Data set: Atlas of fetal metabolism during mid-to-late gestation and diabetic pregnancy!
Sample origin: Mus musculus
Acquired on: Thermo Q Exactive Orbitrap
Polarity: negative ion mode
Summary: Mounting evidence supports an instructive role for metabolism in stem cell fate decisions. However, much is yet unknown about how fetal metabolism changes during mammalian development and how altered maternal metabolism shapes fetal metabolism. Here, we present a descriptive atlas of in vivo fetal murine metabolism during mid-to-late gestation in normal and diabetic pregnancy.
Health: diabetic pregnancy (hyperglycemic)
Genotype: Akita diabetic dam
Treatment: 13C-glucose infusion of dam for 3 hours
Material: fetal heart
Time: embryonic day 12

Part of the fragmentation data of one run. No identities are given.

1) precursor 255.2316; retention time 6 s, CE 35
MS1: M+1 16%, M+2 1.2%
61.9868; 1 | 91.2415; 1 |
166.0528; 4 | 255.2314; 100

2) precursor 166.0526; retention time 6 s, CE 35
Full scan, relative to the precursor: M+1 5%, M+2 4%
68.9941; 4 | 79.9557; 38 |
80.9635; 3 | 122.9658; 1 |
140.9762; 1 | 166.0526; 100

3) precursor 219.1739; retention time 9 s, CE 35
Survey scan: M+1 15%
219.0899; 1 | 219.1156; 1 |
219.1740; 100 | 219.2111; 1 |
219.2166; 1 | 219.2475; 1 |
219.2712; 1

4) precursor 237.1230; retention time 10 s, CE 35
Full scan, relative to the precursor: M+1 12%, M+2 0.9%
166.0525; 50 | 193.1328; 13 |
222.1523; 1 | 237.1230; 100

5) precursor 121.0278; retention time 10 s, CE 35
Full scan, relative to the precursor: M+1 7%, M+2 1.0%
79.9557; 6 | 93.0328; 22 |
102.9134; 3 | 121.0278; 100

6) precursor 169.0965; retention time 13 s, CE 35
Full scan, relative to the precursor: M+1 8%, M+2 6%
55.9621; 1 | 60.0075; 2 |
66.0332; 2 | 68.0127; 3 |
71.0121; 9 | 81.9516; 3 |
125.0952; 6 | 142.1215; 2 |
169.0964; 100

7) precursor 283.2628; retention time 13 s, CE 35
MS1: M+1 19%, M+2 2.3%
65.0311; 1 | 74.0726; 1 |
149.8393; 1 | 166.0526; 3 |
249.2804; 1 | 283.2628; 100

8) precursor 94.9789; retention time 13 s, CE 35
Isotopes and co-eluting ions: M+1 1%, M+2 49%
76.9683; 100 | 94.9788; 81

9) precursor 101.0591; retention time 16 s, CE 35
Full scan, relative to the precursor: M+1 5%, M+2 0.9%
56.9942; 100 | 60.9915; 60 |
61.9868; 17 | 73.0277; 3 |
99.0410; 5 | 101.0590; 91

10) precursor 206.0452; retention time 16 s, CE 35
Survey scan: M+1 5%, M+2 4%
79.9555; 8 | 166.0526; 100

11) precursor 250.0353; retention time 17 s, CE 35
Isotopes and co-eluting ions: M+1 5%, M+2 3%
79.9557; 3 | 166.0526; 100

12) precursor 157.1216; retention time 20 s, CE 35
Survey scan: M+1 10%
56.0178; 2 | 65.0480; 2 |
90.9697; 14 | 113.0593; 11 |
141.1859; 2 | 157.1216; 100
